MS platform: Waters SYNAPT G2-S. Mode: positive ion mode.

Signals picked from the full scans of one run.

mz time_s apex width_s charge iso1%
295.151 239 6.7e2 8 - -
325.141 239 3.0e2 9 - -
164.107 240 2.3e3 5 1 8
166.086 240 1.6e3 6 - -
226.107 240 1.2e3 6 - -
511.115 240 1.1e3 6 - -
428.137 240 8.5e2 6 - -
285.151 240 6.0e2 5 - -
307.165 240 5.5e2 7 - -
303.161 240 5.5e2 8 - -
473.176 240 5.3e2 5 - -
267.136 240 4.5e2 13 - -
261.149 240 3.5e2 21 - -
144.102 240 3.0e2 14 - -
135.117 241 5.3e3 5 - -
392.227 241 5.0e3 5 - -
413.155 241 2.7e3 6 - -
325.175 241 1.8e3 5 - -
177.127 241 1.7e3 6 - -
459.153 241 1.2e3 4 - -
357.087 241 1.1e3 12 - -
149.133 241 1.0e3 6 - -
375.200 241 1.0e3 5 - -
125.059 241 9.7e2 5 - -
107.085 241 8.7e2 7 - -
368.205 241 6.6e2 7 - -
213.149 241 6.3e2 5 - -
249.113 241 4.0e2 9 - -
159.117 241 3.9e2 11 - -
184.097 241 3.6e2 8 - -
118.065 241 3.5e2 8 - -
264.120 242 3.3e3 5 - -
265.144 242 2.1e3 7 - -
224.128 242 1.8e3 6 - -
444.222 242 1.6e3 5 - -
449.177 242 1.0e3 5 - -
151.076 242 8.9e2 4 - -
121.101 242 8.0e2 6 - -
242.139 242 5.8e2 5 - -
297.165 242 3.8e2 9 - -
474.176 242 3.2e2 6 - -
165.055 244 3.1e3 5 - -
207.065 244 1.9e3 6 - -
349.125 244 1.3e3 5 - -
137.096 244 1.3e3 5 - -
165.091 244 1.3e3 5 - -
149.097 244 1.2e3 7 - -
178.086 244 1.0e3 4 - -
267.120 244 1.0e3 5 - -
258.170 244 9.9e2 5 - -
239.058 244 9.0e2 5 - -
131.088 244 7.9e2 7 - -
163.112 244 6.6e2 7 - -
109.101 244 6.5e2 6 - -
463.085 244 5.8e2 5 - -
132.081 244 5.6e2 5 - -
266.141 244 5.1e2 6 - -
206.117 244 4.4e2 8 - -
287.054 244 3.9e2 10 - -
231.065 244 3.0e2 6 - -
347.113 245 2.2e3 5 - -
207.101 245 4.7e2 7 - -
257.079 245 3.3e2 5 - -
459.091 246 1.7e3 5 - -
485.118 246 1.3e3 5 1 36
270.170 246 1.0e3 6 - -
252.159 246 8.6e2 6 - -
123.044 246 3.2e2 35 - -
261.112 247 1.6e3 4 - -
309.086 247 1.4e3 4 - -
243.102 247 1.3e3 5 - -
177.164 247 1.1e3 4 - -
411.198 247 9.5e2 4 - -
220.169 247 8.5e2 4 - -
283.061 247 5.3e2 6 - -
271.059 247 5.2e2 16 - -
233.154 247 3.8e2 20 - -
325.150 248 6.1e3 4 1 21
308.146 248 3.6e3 4 1 20
229.122 248 2.3e3 4 1 16
341.243 248 1.3e3 5 - -
307.142 248 5.9e2 5 - -
411.163 248 5.4e2 8 - -
195.101 248 5.0e2 9 - -
409.184 248 3.3e2 8 - -
128.050 248 3.1e2 4 - -
231.076 249 4.6e3 5 1 17
240.159 249 2.1e3 4 - -
441.200 249 1.9e3 4 1 15
195.138 249 1.3e3 5 - -
280.152 249 8.1e2 6 - -
147.117 249 7.5e2 5 - -
185.070 249 7.1e2 4 - -
165.127 249 5.8e2 5 - -
463.183 249 4.8e2 4 - -
406.204 249 3.7e2 4 - -
267.159 249 3.1e2 5 - -
268.154 250 1.4e3 7 1 26
151.112 250 9.9e2 5 - -
171.149 250 4.5e2 11 - -
344.152 250 3.9e2 14 - -
222.150 250 3.3e2 5 - -
254.175 250 3.1e2 6 - -
250.144 251 9.4e2 5 - -
290.137 251 7.1e2 6 - -
372.238 252 4.8e3 8 1 20
251.161 252 9.5e2 6 - -
281.093 252 5.5e2 6 - -
173.132 254 2.0e3 6 1 13
133.101 254 1.4e3 5 - -
240.101 254 6.7e2 4 - -
152.107 254 4.2e2 9 - -
334.202 254 3.4e2 6 - -
485.191 255 1.5e3 5 - -
144.992 255 5.6e2 38 - -
231.137 255 3.5e2 9 - -
216.137 255 3.2e2 8 - -
407.167 256 5.7e3 6 1 20
191.143 256 4.0e3 7 1 18
209.154 256 1.6e3 6 - -
309.160 256 1.3e3 5 - -
109.065 256 7.9e2 6 - -
423.144 256 6.5e2 7 - -
423.134 256 6.3e2 7 - -
394.221 256 5.6e2 5 - -
131.085 256 4.9e2 9 - -
521.098 256 4.7e2 4 - -
367.175 257 1.3e3 6 - -
130.050 257 8.8e2 5 - -
476.192 257 8.6e2 6 - -
301.070 257 6.2e2 8 - -
415.193 257 5.6e2 6 - -
135.080 257 5.5e2 8 - -
385.186 257 5.3e2 9 - -
237.159 257 5.2e2 6 - -
270.169 257 3.5e2 8 - -
308.146 258 2.8e3 6 - -
336.025 258 7.4e2 17 - -
442.089 258 4.6e2 6 - -
181.122 258 4.5e2 4 - -
582.334 258 3.0e2 6 - -
167.107 260 1.3e3 6 - -
237.146 260 1.2e3 6 - -
137.133 260 1.0e3 5 - -
411.192 260 9.9e2 6 - -
207.100 260 8.1e2 6 - -
195.137 260 7.8e2 6 - -
264.122 260 7.0e2 8 - -
266.139 260 4.6e2 8 - -
146.097 260 4.3e2 5 - -
136.922 260 4.2e2 20 - -
581.667 260 3.8e2 6 - -
187.114 260 3.3e2 11 - -
215.106 260 3.1e2 19 - -
268.154 261 1.1e3 7 1 25
379.136 261 1.1e3 5 - -
299.127 261 8.9e2 6 - -
281.116 261 7.3e2 6 - -
290.138 261 5.8e2 6 - -
226.076 261 5.7e2 3 - -
497.138 261 2.9e2 14 - -
335.022 262 3.6e3 26 - -
170.060 262 1.1e3 4 - -
151.112 262 7.8e2 7 - -
195.101 262 4.8e2 6 - -
272.148 262 3.5e2 6 - -
363.105 262 3.0e2 5 - -
275.091 263 3.9e3 5 1 18
451.123 263 1.6e3 5 - -
149.060 263 7.3e2 6 - -
473.103 263 6.5e2 5 - -
259.097 264 8.0e2 6 - -
475.087 264 7.4e2 3 - -
497.067 264 4.9e2 5 - -
107.049 264 3.9e2 6 - -
339.063 264 3.4e2 4 - -
183.103 265 4.4e2 7 - -
279.159 265 3.8e2 18 - -
271.060 266 1.1e3 32 1 23
357.003 266 4.2e2 14 - -
339.017 266 4.1e2 4 - -
372.237 267 2.1e3 6 - -
325.211 267 2.1e3 6 - -
277.047 267 1.7e3 5 - -
239.059 267 1.3e3 5 - -
223.093 267 8.6e2 4 - -
165.091 267 5.8e2 10 - -
337.025 267 5.4e2 8 - -
247.133 267 5.4e2 7 - -
267.120 267 4.5e2 5 - -
156.015 267 4.5e2 4 - -
364.138 268 2.5e3 5 1 17
322.126 268 1.4e3 4 - -
265.143 268 1.3e3 6 1 27
458.201 268 1.1e3 6 - -
236.111 268 1.1e3 5 - -
299.089 268 5.6e2 8 - -
173.083 268 5.2e2 5 - -
463.156 268 4.8e2 4 - -
199.076 268 3.5e2 5 - -
